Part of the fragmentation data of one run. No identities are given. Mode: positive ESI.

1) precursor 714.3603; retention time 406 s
714.3654	100
163.0780	25
145.0638	14
159.0808	8
279.1359	8
580.3613	8
133.0654	7
147.0798	6
325.1549	6
279.2291	5
487.2082	5
417.1939	5
233.1155	5
121.0673	4
107.0452	4
131.0473	4
223.1269	4
213.0920	3
207.0977	3
191.0993	3
413.2006	3
177.0950	3

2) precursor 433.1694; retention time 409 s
203.1037	100
119.0835	41
173.0978	18
133.0634	18
171.0781	15
136.1080	14
91.0533	10
181.0816	9
217.0506	9
433.1744	7
185.0998	7
387.1189	7
158.0688	4
69.0699	4
135.0850	4
160.0881	2

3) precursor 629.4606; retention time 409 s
318.2397	100
334.2075	91
280.2582	31
281.2610	24
332.3042	23
320.2447	22
319.2309	19
334.2484	16
263.2329	9
320.1461	6
335.1174	5

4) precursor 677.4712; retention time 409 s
380.2198	100
334.2102	43
631.4713	28
677.4799	23
382.2554	16
320.2565	11
382.2239	11

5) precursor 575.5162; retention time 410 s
280.2659	100
558.3542	100
263.2361	53
261.2263	48
332.1911	35
558.3863	32
278.2497	32
417.2839	28
445.2845	26
411.3041	22
296.2559	19
86.0995	18
245.2241	17
243.2117	17
227.1772	16
219.1118	16
329.2254	15
279.2351	14
135.1153	9
103.0561	8
79.0546	7
175.1495	7

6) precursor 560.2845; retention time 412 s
279.1255	100
339.1190	43
161.0583	41
215.0717	31
179.0678	29
441.1842	23
151.0370	18
320.2572	18
280.2618	18
296.2588	15
147.0426	14
551.8660	13
525.3043	12
475.1748	11
307.0974	9
440.1597	9
409.1685	8
57.0721	8
157.0724	8
318.2321	7
281.2686	7
409.1545	6

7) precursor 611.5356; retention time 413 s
280.2641	100
316.2244	92
318.2391	53
263.2368	26
281.2622	20
245.2259	15
296.2578	8
355.0719	6
297.2650	6
81.0709	5
121.1034	4
109.1022	4
356.0620	4
279.2261	4
86.0974	4
264.2411	3
133.1017	3
320.2546	3
83.0891	3
298.2541	3
210.1767	3
261.2156	3

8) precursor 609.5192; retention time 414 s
296.2566	100
279.2303	24
297.2597	21
279.2481	9
280.2348	6
151.1541	5
355.0722	4
109.1010	4
277.2099	3
261.2232	3
244.2235	3
95.0854	3
316.2200	3
149.1335	2

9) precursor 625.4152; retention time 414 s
296.2577	100
279.2346	26
297.2548	5
597.4340	4
261.2220	4
330.1683	3
318.2337	3
81.0703	2
167.1105	2
272.1757	2
584.3461	2
86.0961	2

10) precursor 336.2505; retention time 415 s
248.1619	100
262.1812	31
336.2519	27
94.0266	11
234.1500	11
81.0191	10
164.1049	10
193.1472	9
318.2324	9
107.0884	7
220.1199	6
318.2502	6
290.2136	6
150.0908	6
276.1926	5
304.2197	5
136.0771	4
207.1352	3
200.0674	3
184.0264	3
123.1161	2
207.1585	2

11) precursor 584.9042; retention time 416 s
195.1114	100
308.1942	69
167.1174	58
86.1003	56
421.2698	44
421.2943	44
202.1201	38
558.8674	34
74.0642	31
559.3647	25
225.1596	21
185.1333	19
299.1069	19
298.2159	19
558.8454	17
221.1203	16
470.2985	16
154.1264	9
86.0924	8
84.0793	7
307.2149	6
168.1338	5

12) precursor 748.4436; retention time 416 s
296.2591	100
453.1908	56
279.2314	27
278.2440	13
163.0757	11
451.1769	8
713.3782	6
454.1833	5
435.1640	5
373.2339	5
318.2409	4
325.1428	3
320.2510	3
713.4348	3
667.6033	3
269.1105	3
173.1331	3
95.0868	3
162.0615	2
159.0798	2
147.0812	2

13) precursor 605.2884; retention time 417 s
83.0533	100
318.2405	98
425.3392	78
245.0996	70
227.0891	62
417.1484	56
292.2253	47
86.0987	38
327.1477	37
347.2108	26
296.2544	24
101.0622	21
209.0848	20
279.2345	11
237.1205	11
209.0746	10
197.1242	10
81.0728	6

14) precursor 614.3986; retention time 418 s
319.2446	100
318.2411	70
336.2312	19
280.2679	4
318.2747	3
320.2114	2

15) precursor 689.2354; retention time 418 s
689.2346	100
633.1723	13
155.0692	6
431.1894	6
603.2719	6
69.0355	5
392.2994	4
87.0476	1
280.2644	1
175.1466	1
86.0955	1

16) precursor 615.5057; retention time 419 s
318.2396	100
320.2544	19
319.2428	11

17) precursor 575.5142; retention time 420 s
296.2618	100
297.2648	80
280.2571	74
279.2296	43
149.0248	40
280.1612	33
150.0275	23
245.2229	20
263.2378	19
261.2223	15
84.0818	14
279.1678	12
127.1134	11
167.1179	10
205.0779	10
95.0891	10
422.2917	10
91.0572	9
308.2033	8
243.2186	7
279.1482	5
81.0690	4

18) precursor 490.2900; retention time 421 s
195.0360	100
116.9670	27
318.2350	20
149.0231	14
455.2805	12
81.0731	5

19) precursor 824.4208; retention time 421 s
285.1124	100
585.2560	100
687.3215	55
253.0821	55
483.1908	46
323.1329	29
807.3195	27
425.2061	24
687.2999	23
296.2600	20
280.2606	19
807.2894	16
806.3105	16
687.2789	15
451.1371	12
451.1610	12
425.1824	12
221.1148	11
137.0635	11
345.1120	11
291.0876	10
161.0620	10

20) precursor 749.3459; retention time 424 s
155.0705	100
241.1066	42
69.0347	42
749.3401	25
345.1544	23
413.1804	22
327.1396	21
517.2356	18
740.8319	16
259.1230	16
603.2737	15
499.2096	12
173.0839	10
431.1902	10
689.2885	8
671.2999	8
363.1686	7
431.2040	6
741.3323	5
586.2528	5
436.1841	4
276.1371	4

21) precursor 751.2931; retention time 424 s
751.2923	100
297.0617	17
539.2021	15
155.0693	15
695.2028	13
281.0946	11
69.0357	11
469.1323	11
453.2026	9
241.1067	8
367.1321	8
555.1733	6
749.3298	6
471.1904	6
659.2070	6
614.2391	5
711.2778	4
698.3999	4
173.0799	4
155.0790	4
555.1537	4
296.2423	4

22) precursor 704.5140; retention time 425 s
704.5199	100
320.2522	29
318.2362	27
687.4947	17
687.5206	17
221.1433	16
409.1944	13
318.2220	12
407.3636	9
177.1092	9
89.0607	8
151.1034	3

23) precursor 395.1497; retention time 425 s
161.0599	100
339.0834	39
163.0392	26
131.0495	16
151.0377	9
311.1004	9
100.1124	9
135.0443	8
175.0365	5
377.1353	5
327.0843	4
191.0355	4
165.0222	4
247.0943	3
177.0586	3
133.0631	3
177.0502	3
219.1117	3
309.0757	2
175.0739	2

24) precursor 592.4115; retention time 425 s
297.2628	100
296.2605	98
280.2343	25
280.2641	25
262.2234	24
279.2475	22
278.2472	17
279.2261	16
261.2220	15
141.1281	12
243.2107	11
109.1001	10
320.2556	10
142.1301	8
164.1531	8
185.1582	8
244.2113	7
566.3817	6
86.1028	6
149.0256	5
167.1179	5
233.2232	5

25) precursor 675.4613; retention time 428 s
380.2099	100
334.2000	71
629.4390	50
675.4534	33
629.4615	30
318.2373	24
378.2122	20
320.2523	18
380.2705	18
296.2638	18
279.2384	14
378.2634	14
297.2574	12
361.2074	10
280.2651	9
613.4343	8
378.2375	8
245.2309	7
449.2977	5
250.0854	5
247.1590	5
320.2386	5

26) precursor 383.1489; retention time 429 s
383.1431	100
365.2223	40
137.0575	22
231.0964	16
319.2163	8
157.1052	7
88.0790	7
88.1105	6
107.0443	5
153.0553	4
247.0846	3
190.0637	2
161.0564	2

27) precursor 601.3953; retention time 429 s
583.8856	100
584.3745	95
318.2354	92
579.3738	59
575.3670	59
167.1139	51
566.3708	47
168.1404	41
574.8793	41
195.1105	41
592.3772	36
290.2758	33
86.1008	33
421.2707	30
592.8806	27
308.1950	21
592.8690	18
592.8950	18
320.2550	18
421.2819	15
421.3203	15
601.3981	12

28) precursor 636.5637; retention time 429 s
296.2596	100
341.3127	40
279.2287	22
318.2356	18
583.8818	7
261.2208	6
601.3640	5
439.3448	4
320.2512	4
177.1202	3
297.2644	2
233.2295	2

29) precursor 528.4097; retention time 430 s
528.4032	100
511.3786	43
89.0617	33
133.0843	22
318.2373	20
177.1121	15
45.0366	13
511.3545	9
71.0897	7
85.1023	7
87.0489	5
511.4056	4
117.0929	4
99.1193	4
221.1396	3

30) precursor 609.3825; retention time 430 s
296.2577	100
297.2639	72
279.2327	32
280.2372	16
600.8557	9
600.8766	9
261.2194	8
278.2474	7
262.2272	7
355.0765	5
587.3207	5
280.2569	5
153.1265	5
243.2103	4
591.8507	3
168.1424	3
421.2913	3
234.2290	3
123.1174	3
582.8587	3
308.2064	2
609.3830	2

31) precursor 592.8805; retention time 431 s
296.2585	100
279.2305	37
592.8802	22
278.2488	16
297.2639	16
261.2190	9
280.2646	8
84.0822	8
243.2086	7
263.2352	7
308.2008	7
298.2738	7
583.8738	5
280.2372	5
421.2863	5
170.1177	5
86.0965	5
168.1363	4
161.1331	4
575.3745	4
302.1806	4
121.1023	4

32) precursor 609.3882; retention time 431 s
296.2579	100
297.2609	63
600.8672	34
279.2319	31
280.2358	17
278.2485	10
261.2181	9
591.8561	8
355.0764	7
195.1137	6
243.2149	6
421.2841	6
308.1961	6
591.3517	5
592.3605	5
586.8618	5
167.1168	4
86.0970	4
587.3635	4
591.3681	4
574.3883	4
396.2570	4

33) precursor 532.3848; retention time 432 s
532.3792	100
515.3535	99
403.2360	54
277.2180	41
177.1093	33
133.0870	28
233.1888	25
89.0625	23
165.0883	14
209.1173	14
121.0654	13
221.1391	10
147.0799	10
87.0460	8
149.1015	8
211.1302	8
321.2376	6
515.3769	5
127.0317	5
91.0549	5
163.1099	4
105.0675	3

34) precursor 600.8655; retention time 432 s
600.8653	100
591.8700	11
317.1974	7
579.3650	6
583.8465	5
583.8758	5
583.8866	5
84.0824	5
195.1078	4
569.8460	4
555.8628	3
86.0962	3
527.3368	3
492.3214	3
458.7839	3
421.2797	3
289.1635	3
534.3774	2
578.8473	2
577.8622	2
574.8837	2
308.1924	2

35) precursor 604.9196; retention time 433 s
308.1958	100
86.1006	56
578.8845	50
522.3293	36
168.1284	33
421.2770	26
309.2049	22
534.3693	22
421.2856	20
180.1367	17
180.1486	13
98.1036	13
167.1148	12
199.1872	9
318.2473	6
195.1088	4
84.0826	3

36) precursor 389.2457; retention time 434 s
371.2650	100
105.0711	88
356.0722	65
171.1167	57
157.0670	43
135.0833	40
353.2614	33
81.0742	23
93.0720	17
163.0720	11
149.0411	11
135.1153	10
91.0520	8

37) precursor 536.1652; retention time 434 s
281.0518	100
415.0298	97
519.2366	55
265.0124	26
121.0638	22
147.0655	19
105.0685	18
85.0640	18
107.0508	17
105.0791	12
221.0816	12
73.0467	7
163.0738	5

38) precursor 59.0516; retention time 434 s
43.0203	100
42.0142	17
41.0420	8
44.0284	7
59.0502	4

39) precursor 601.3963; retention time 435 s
584.3864	100
583.8785	85
592.3612	42
167.1178	38
318.2449	35
574.8705	32
421.2663	30
84.0835	25
587.3925	24
579.3483	24
578.3560	23
569.8909	23
195.1069	22
504.3518	22
308.1879	21
86.0967	14
308.2105	13
422.2879	10
280.2115	8
95.0823	7
592.8875	6
579.3633	6

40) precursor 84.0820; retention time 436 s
42.0374	100
41.0429	27
43.0577	22
57.9372	7
42.0141	3
54.0119	3

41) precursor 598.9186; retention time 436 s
308.1941	100
572.8847	83
421.2806	81
195.1139	76
534.3729	68
411.2960	56
167.1176	56
314.2091	43
427.2941	43
573.3776	40
168.1386	40
573.3939	37
86.0969	34
563.8721	30
393.2864	26
309.2039	25
84.0828	23
199.1787	22
227.1725	19
320.2555	17
593.4292	17
572.9203	17

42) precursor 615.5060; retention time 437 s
318.2410	100
320.2554	16
319.2456	10
177.1292	3

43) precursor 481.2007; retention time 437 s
481.1964	100
347.1223	14
337.1469	8
189.0603	8
147.0793	6
334.2136	5
307.1321	3
121.0657	3
334.1207	2
173.0632	1
121.0972	1
85.0999	1

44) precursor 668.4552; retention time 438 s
296.2583	100
279.2344	36
609.3308	35
609.3638	23
615.4157	16
297.2668	14
298.2795	8
163.1469	8
233.2247	7
127.1130	4

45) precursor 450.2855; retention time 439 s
133.0632	100
147.0809	56
181.0854	44
107.0489	43
105.0660	26
450.2810	24
391.2053	20
121.0594	17
433.2662	16
315.1831	13
223.1245	11
187.0727	10
173.0798	10
163.0768	10
77.0401	4

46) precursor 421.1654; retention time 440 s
217.0876	100
245.0925	90
189.0887	89
133.0675	41
159.0807	36
147.0718	35
193.0864	30
403.2461	29
289.1501	24
91.0527	14

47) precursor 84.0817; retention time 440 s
42.0367	100
41.0420	22
43.0554	11
57.9357	8
41.0311	4
43.0669	2
53.9982	2
53.0062	2

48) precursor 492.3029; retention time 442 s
163.0743	100
195.0357	99
133.0645	71
107.0490	54
145.0654	53
207.0348	43
105.0704	40
325.1538	35
265.1218	26
116.9676	25
351.1710	24
159.0780	22
134.9784	19
269.1161	19
457.1922	17
147.0821	17
207.1078	16
325.1315	16
129.0739	15
320.2698	15
171.0814	14
121.0625	12

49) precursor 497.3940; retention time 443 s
263.2378	100
83.0836	84
280.2714	62
95.0815	48
81.0651	33
440.1501	26
183.1351	17

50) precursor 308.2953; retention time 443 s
95.0856	100
81.0712	98
291.2676	94
67.0554	65
69.0708	49
109.1006	48
83.0861	46
79.0549	43
55.0560	39
119.0848	32
97.1019	32
147.1187	31
273.2571	30
91.0553	29
93.0711	26
97.0652	25
123.1159	24
105.0707	23
189.1641	21
107.0862	20
133.1000	20
100.0774	18

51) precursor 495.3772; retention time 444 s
216.1211	100
184.0737	95
185.0787	41
263.2343	37
280.2632	35
170.1221	35
152.1077	33
133.0985	26
231.0965	23
69.0709	20
121.1009	17
477.2740	17
125.0988	13
95.0874	11
175.1494	10
135.0791	4
91.0506	4
86.0955	4

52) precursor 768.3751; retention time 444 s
330.1687	100
439.2195	39
295.2260	6
439.2032	5
383.1552	5
163.0838	3
133.0603	3
330.1896	2

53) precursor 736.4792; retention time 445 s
298.2758	100
439.2068	75
280.2664	63
383.1506	42
263.2360	23
245.2251	14
151.0795	13
298.2132	12
200.1641	12
233.0787	11
281.2548	11
198.1860	10
320.2537	9
680.2153	8
478.1573	7
184.1716	6
179.1860	5
109.1052	4
263.2209	4
203.1095	3
189.1690	3
97.1032	3

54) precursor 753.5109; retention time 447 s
298.2759	100
280.2649	73
439.2159	49
383.1518	26
281.2445	18
263.2390	17
440.2148	12
384.1467	11
297.2523	10
438.3369	10
245.2262	8
296.2607	5
200.1602	5
137.1300	5
184.1753	4
205.1216	4
95.0844	4
151.0767	3
700.4478	3
203.1024	2
189.1689	2
753.5008	2

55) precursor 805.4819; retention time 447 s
805.4726	100
787.2891	28
437.2498	21
514.3611	17
437.2340	14
298.2781	12
409.2604	9
462.1888	8
292.1336	8
731.2087	8
367.1464	8
203.1054	7
256.1706	6
143.0797	6
221.1158	6
100.1133	5
789.3123	4
777.4786	4
189.0912	4
86.0990	4
105.0734	3

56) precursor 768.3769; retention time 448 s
330.1684	100
439.2081	44
768.3664	26
751.5214	23
751.3021	22
383.1420	10
751.4235	10
719.2220	10
395.1716	9
440.2092	9
751.4556	8
750.5797	8
680.1903	8
295.2234	8
636.3976	7
133.0948	7
147.0793	6
736.2786	6
733.5026	6
659.3571	6
163.0728	6
133.0614	5

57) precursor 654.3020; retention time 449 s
654.3044	100
357.3430	23
163.0715	13
619.4172	10
427.3417	9
325.1571	7
107.0496	6
189.0922	6
105.0712	5
205.0921	4
95.0831	4
133.0652	2
145.0723	2
119.0850	1

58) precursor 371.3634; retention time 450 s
266.9990	100
355.0667	74
73.0478	70
250.9719	47
74.0974	45
251.9683	25
267.9920	21
97.0612	16
149.0487	15
109.1001	13
95.0829	12
125.0961	11
281.0536	11
67.0579	10
111.1214	10
74.0502	8
147.0637	8
129.0502	7
83.0515	6
81.0760	6
248.9885	5
46.0707	4

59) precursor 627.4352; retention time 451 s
298.2687	100
280.2619	73
330.1710	69
263.2354	54
330.2885	23
163.0751	19
281.2393	18
189.0953	16
245.2278	11
201.0893	10
281.2554	9
95.0884	7
165.1254	7
151.1138	7
81.0696	6
300.2768	6
121.1048	6
623.4145	4

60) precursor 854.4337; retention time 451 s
351.1248	100
453.1951	42
557.2470	26
421.1664	21
319.0939	17
735.3333	17
353.1391	10
513.1824	6
291.1084	5
323.1246	4
615.2404	3
583.2264	3
557.3270	3

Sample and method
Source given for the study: unidentified soil organisms
Instrument: TripleTOF 5600
This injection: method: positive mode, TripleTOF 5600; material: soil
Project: Nitrogen deposition soil samples
